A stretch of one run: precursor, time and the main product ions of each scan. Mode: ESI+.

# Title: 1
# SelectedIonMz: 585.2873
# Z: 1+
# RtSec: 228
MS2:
133.0491 | 3
177.0658 | 3
222.2121 | 3
237.2093 | 5
284.2821 | 6
295.8113 | 4
317.8378 | 3
325.0897 | 3
351.0396 | 3
354.7713 | 3
385.3752 | 4
402.3780 | 5
463.5412 | 3
467.4868 | 6
483.4236 | 3
485.5331 | 10
500.3726 | 3
523.1720 | 6
524.8331 | 3
525.7282 | 2
553.5707 | 5
554.8568 | 5
558.9896 | 5
567.5432 | 72
568.5324 | 8
576.3860 | 100
577.1469 | 28
578.7575 | 4

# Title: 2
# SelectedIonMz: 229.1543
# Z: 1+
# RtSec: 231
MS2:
86.0839 | 12
113.0994 | 2
116.0107 | 100
137.1299 | 2
169.0992 | 3
181.2111 | 15
184.0285 | 9
187.8554 | 5
193.1944 | 2
197.1544 | 35
210.0635 | 5
211.1898 | 6
212.0534 | 7

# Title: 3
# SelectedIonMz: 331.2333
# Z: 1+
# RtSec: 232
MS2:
185.0544 | 100
187.1068 | 10
199.0960 | 21
256.1759 | 12
299.2034 | 2

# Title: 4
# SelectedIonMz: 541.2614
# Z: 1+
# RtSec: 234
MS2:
133.0107 | 5
202.1983 | 11
221.1262 | 4
240.1985 | 5
258.2180 | 4
259.2441 | 3
302.1192 | 8
313.1088 | 3
341.3513 | 30
353.2247 | 3
359.2650 | 3
367.3649 | 5
402.3927 | 4
423.4561 | 4
435.3938 | 3
441.4761 | 16
457.4006 | 3
481.0486 | 5
482.7017 | 5
501.6134 | 5
503.4583 | 4
508.2393 | 4
523.3310 | 29
524.0945 | 19
525.3955 | 6
526.3811 | 3
532.4674 | 100
533.4106 | 6

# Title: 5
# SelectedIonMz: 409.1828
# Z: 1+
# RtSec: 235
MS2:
159.0746 | 2
181.1104 | 3
195.0013 | 3
228.1049 | 3
265.1347 | 4
273.7336 | 3
296.3316 | 4
307.3605 | 4
315.2441 | 7
346.8730 | 3
365.3262 | 2
367.3337 | 2
373.7348 | 3
377.3541 | 6
378.4001 | 4
391.2273 | 15
391.9818 | 9
396.1222 | 5
400.2480 | 100
400.9485 | 39
403.4204 | 4

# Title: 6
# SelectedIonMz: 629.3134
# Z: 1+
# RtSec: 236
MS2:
121.8471 | 3
128.9279 | 3
133.0207 | 3
133.0861 | 12
210.0572 | 3
237.0820 | 3
240.0826 | 3
249.0289 | 3
274.0244 | 3
296.0396 | 3
320.8305 | 4
467.8226 | 3
569.6772 | 3
579.1453 | 3
596.3085 | 4
629.3140 | 100

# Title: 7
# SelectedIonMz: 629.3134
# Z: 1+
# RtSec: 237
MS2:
213.0924 | 6
229.8608 | 20
270.8056 | 6
302.6958 | 15
342.3641 | 8
359.0675 | 13
370.1332 | 9
406.4342 | 8
411.3677 | 16
414.4592 | 5
421.4680 | 17
439.3676 | 9
469.7888 | 15
472.9364 | 11
528.2858 | 8
539.2540 | 5
564.5997 | 7
576.0259 | 10
581.3788 | 17
586.2276 | 13
589.4507 | 9
591.3712 | 7
594.0658 | 8
608.3406 | 12
611.5559 | 100
612.4507 | 6
616.5749 | 11
620.4541 | 93

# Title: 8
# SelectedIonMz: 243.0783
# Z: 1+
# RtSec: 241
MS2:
179.0492 | 4
197.0626 | 8
198.1013 | 4
207.0451 | 9
208.0994 | 4
224.0687 | 100
225.0762 | 53
226.0703 | 10

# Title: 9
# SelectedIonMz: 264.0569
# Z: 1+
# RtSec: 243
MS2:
109.1369 | 14
119.0968 | 7
123.0453 | 11
130.1015 | 4
136.0195 | 9
157.0692 | 13
164.0758 | 7
176.0390 | 5
178.1765 | 3
208.1004 | 5
223.0856 | 22
227.2540 | 11
229.2236 | 21
232.2085 | 23
235.2036 | 8
245.2821 | 36
246.1304 | 100
247.2261 | 37

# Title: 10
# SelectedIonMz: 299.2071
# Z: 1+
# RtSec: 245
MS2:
155.1324 | 12
198.1432 | 100
210.1301 | 3
256.2175 | 10
267.2925 | 9
281.2278 | 7

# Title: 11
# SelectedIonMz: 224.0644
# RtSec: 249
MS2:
158.1712 | 3
164.0528 | 10
177.1482 | 3
178.0008 | 14
179.0630 | 8
180.0966 | 13
181.0433 | 34
182.0769 | 2
195.0795 | 5
196.0762 | 23
205.1121 | 8
206.0292 | 100
207.0607 | 9

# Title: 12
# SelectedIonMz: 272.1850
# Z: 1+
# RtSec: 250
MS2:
58.0256 | 10
123.1568 | 35
138.8873 | 4
140.0892 | 68
155.0854 | 9
180.2245 | 6
182.0940 | 7
191.8396 | 6
207.2376 | 5
209.9973 | 7
211.1095 | 2
212.1305 | 2
226.1483 | 7
228.2135 | 2
236.2657 | 15
237.1766 | 18
254.1527 | 100
255.1533 | 45
256.0996 | 4
259.1914 | 7

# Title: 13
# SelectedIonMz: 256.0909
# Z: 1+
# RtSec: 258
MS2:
108.9746 | 3
135.0944 | 4
154.0471 | 4
157.8578 | 2
167.1292 | 3
169.2035 | 6
179.1550 | 6
181.1362 | 13
182.0852 | 4
185.1499 | 2
191.2344 | 2
193.2207 | 8
195.1031 | 5
197.1304 | 29
198.1332 | 13
199.2210 | 6
207.1389 | 18
209.0689 | 4
210.1282 | 3
213.2241 | 3
220.1184 | 6
224.2084 | 5
225.1024 | 38
228.2018 | 4
235.8979 | 4
238.0114 | 100
239.2236 | 8
243.0962 | 3

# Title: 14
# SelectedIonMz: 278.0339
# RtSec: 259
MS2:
109.0281 | 2
123.0415 | 3
168.0576 | 4
169.0652 | 5
171.0436 | 3
183.0439 | 47
184.0519 | 100
185.0549 | 91
199.0388 | 2
207.0802 | 4
221.0962 | 5
222.0994 | 3
231.0803 | 16
232.0841 | 5
249.0908 | 33
250.0950 | 18
259.0750 | 32
260.0808 | 29

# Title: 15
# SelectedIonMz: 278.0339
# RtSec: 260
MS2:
70.0926 | 3
116.0923 | 8
123.1041 | 3
124.9786 | 7
137.0897 | 4
162.1025 | 4
177.0808 | 7
183.1183 | 51
184.0616 | 100
185.0636 | 31
192.0543 | 3
197.0927 | 9
200.2021 | 11
221.2242 | 11
232.2279 | 12
233.1522 | 5
241.1760 | 5
242.2802 | 9
243.1742 | 26
260.1562 | 39
261.2554 | 34

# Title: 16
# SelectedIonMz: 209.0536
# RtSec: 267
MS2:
103.0865 | 3
121.1369 | 3
126.1121 | 2
127.1106 | 4
135.0833 | 3
137.0800 | 8
139.1046 | 4
140.9036 | 52
149.0717 | 10
152.9811 | 2
165.0676 | 8
167.1436 | 11
167.9445 | 2
181.0559 | 100
190.2464 | 15
191.1345 | 89

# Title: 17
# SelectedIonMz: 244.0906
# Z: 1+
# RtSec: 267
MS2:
127.0121 | 21
128.0155 | 25
140.9915 | 8
141.9947 | 8
144.0110 | 2
166.0300 | 4
168.0468 | 4
180.0475 | 3
181.0594 | 6
182.0623 | 53
184.0417 | 9
192.0470 | 13
209.0537 | 3
210.0573 | 100
228.0677 | 14
244.0910 | 9

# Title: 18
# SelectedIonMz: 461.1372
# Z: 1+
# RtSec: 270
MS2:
183.0830 | 3
185.0621 | 7
201.0918 | 4
251.1209 | 4
275.0883 | 35
275.9767 | 3
277.1220 | 13
291.3260 | 2
339.1576 | 6
350.1780 | 2
351.2299 | 8
352.1622 | 13
353.2134 | 15
363.1967 | 3
367.1292 | 89
368.1635 | 100
369.3133 | 5
403.2698 | 5
414.3583 | 3
415.7255 | 3
429.3659 | 5
433.1883 | 9
442.3627 | 6
443.2096 | 51
444.2093 | 16
445.1657 | 5
450.1194 | 3
456.1860 | 6

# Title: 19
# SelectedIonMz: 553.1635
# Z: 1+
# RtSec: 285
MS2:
178.1460 | 3
275.0966 | 11
277.1428 | 13
293.1085 | 3
301.2264 | 3
352.3979 | 4
353.1745 | 6
365.1966 | 4
366.3878 | 3
367.1609 | 40
368.2466 | 11
369.2596 | 10
377.7827 | 5
431.2987 | 4
441.3238 | 4
442.9299 | 7
444.2487 | 14
445.4138 | 11
458.2514 | 3
459.2257 | 73
460.2160 | 100
461.1835 | 11
467.2529 | 4
509.1916 | 3
517.4028 | 4
525.2963 | 5
535.2410 | 63
536.2917 | 17

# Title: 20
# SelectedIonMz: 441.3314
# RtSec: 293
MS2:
102.0871 | 21
140.1338 | 34
184.0867 | 51
199.0111 | 2
238.0563 | 48
258.2276 | 13
267.9099 | 2
283.1730 | 7
292.9946 | 2
301.1758 | 21
302.3195 | 22
304.9698 | 12
309.2755 | 2
340.2690 | 3
341.2780 | 100
369.1045 | 3
380.3563 | 10
383.2925 | 2
385.3885 | 3
399.1172 | 5
406.2845 | 3
409.4950 | 4
423.3249 | 22
424.4433 | 2
432.2541 | 11

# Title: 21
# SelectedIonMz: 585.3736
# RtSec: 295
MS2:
184.1337 | 39
284.1951 | 100
285.0998 | 3
302.2370 | 3
385.3928 | 12
401.1976 | 4
467.5487 | 5
481.4954 | 4
485.5196 | 13
509.5299 | 2
550.5029 | 4
553.3953 | 3
557.4873 | 2
567.4268 | 3
568.2896 | 3
575.8217 | 4
576.5049 | 3

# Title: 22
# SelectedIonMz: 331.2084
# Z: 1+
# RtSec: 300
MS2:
115.0598 | 6
137.0003 | 7
145.1409 | 7
153.1628 | 14
168.8186 | 8
170.0854 | 11
176.0803 | 5
185.1308 | 58
187.1166 | 11
199.1355 | 34
242.2487 | 10
244.1252 | 4
245.0755 | 7
253.0716 | 44
255.1824 | 6
256.1964 | 17
257.3002 | 9
271.2335 | 18
275.2350 | 5
276.2855 | 5
287.0641 | 16
288.1872 | 7
289.2599 | 20
295.3405 | 15
299.1309 | 25
313.2435 | 100
314.1518 | 10
324.0852 | 4

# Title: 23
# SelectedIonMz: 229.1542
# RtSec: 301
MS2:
101.0472 | 7
129.1375 | 10
139.0391 | 16
143.1416 | 4
153.0804 | 10
169.1162 | 19
170.1429 | 6
176.1837 | 7
183.1490 | 6
185.2097 | 14
193.1646 | 15
197.1655 | 7
201.1569 | 37
210.1609 | 4
211.1856 | 100
212.2058 | 47

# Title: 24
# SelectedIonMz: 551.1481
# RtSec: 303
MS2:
184.0158 | 7
275.0517 | 19
291.1644 | 8
309.0001 | 6
345.1707 | 6
351.1904 | 7
357.1172 | 7
365.1197 | 18
366.2527 | 4
367.1352 | 20
379.2297 | 8
381.2272 | 5
411.4301 | 4
443.5449 | 15
457.2198 | 47
458.1633 | 100
459.3022 | 16
466.3797 | 7
489.1794 | 5
490.3007 | 5
491.0145 | 5
507.3547 | 9
519.4051 | 7
523.3062 | 48
532.3800 | 14
533.3235 | 96
534.2806 | 28
539.2600 | 12

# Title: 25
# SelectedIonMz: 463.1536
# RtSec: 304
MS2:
185.0231 | 4
260.1186 | 4
261.3048 | 5
275.1389 | 12
276.1334 | 7
277.0717 | 27
305.3139 | 4
327.2512 | 4
331.2324 | 3
334.7360 | 6
343.1195 | 6
343.9066 | 3
351.2780 | 5
353.1957 | 6
354.1726 | 4
355.1200 | 19
369.1407 | 100
370.2332 | 40
403.1142 | 4
404.3985 | 4
405.2914 | 5
412.3783 | 3
427.2489 | 5
435.2728 | 4
444.3327 | 13
445.2482 | 80
446.2585 | 23
456.1389 | 4

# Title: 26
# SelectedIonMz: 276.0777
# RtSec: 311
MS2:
248.0813 | 1
249.0904 | 1
276.0761 | 100

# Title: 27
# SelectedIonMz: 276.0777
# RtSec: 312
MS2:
112.9436 | 2
134.0297 | 3
147.0250 | 3
150.9334 | 7
155.0823 | 3
161.0083 | 2
183.0218 | 100
184.0127 | 43
216.1771 | 7
233.9796 | 7
234.8917 | 2
241.1102 | 2
244.1426 | 9
257.2783 | 11
258.2036 | 12
259.1510 | 36

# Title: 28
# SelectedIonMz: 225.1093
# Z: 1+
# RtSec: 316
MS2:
113.0552 | 5
125.0951 | 6
134.9922 | 4
143.0836 | 9
149.1264 | 4
150.0197 | 49
164.1004 | 4
165.1816 | 19
167.0533 | 10
179.1175 | 12
181.1624 | 7
183.0486 | 9
184.0530 | 3
189.1675 | 13
193.0316 | 18
197.0124 | 2
207.1950 | 100
208.0915 | 9

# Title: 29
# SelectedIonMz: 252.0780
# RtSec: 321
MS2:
114.0851 | 5
117.1177 | 5
151.0232 | 4
176.1245 | 3
189.1768 | 2
202.1098 | 3
207.1130 | 8
216.0528 | 22
217.0554 | 22
219.9830 | 2
224.1350 | 23
229.0438 | 3
234.0527 | 43
235.0355 | 100

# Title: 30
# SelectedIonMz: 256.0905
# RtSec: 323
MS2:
110.0161 | 5
110.9750 | 20
116.1042 | 4
122.0665 | 2
124.9716 | 3
136.9653 | 4
141.0274 | 4
165.0076 | 3
179.1903 | 5
182.0410 | 3
185.1416 | 3
186.9896 | 11
193.0264 | 3
194.0429 | 8
197.0474 | 9
206.1642 | 19
207.0876 | 19
210.1069 | 4
213.1261 | 6
214.2166 | 9
214.8625 | 3
218.0554 | 8
221.1889 | 3
224.2695 | 19
225.0371 | 57
226.2197 | 2
238.1396 | 98
239.0781 | 100

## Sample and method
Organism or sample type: Papio anubis
Acquired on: LTQ Orbitrap Velos (Thermo Scientific)
Material: fetal cardiac tissue
Project: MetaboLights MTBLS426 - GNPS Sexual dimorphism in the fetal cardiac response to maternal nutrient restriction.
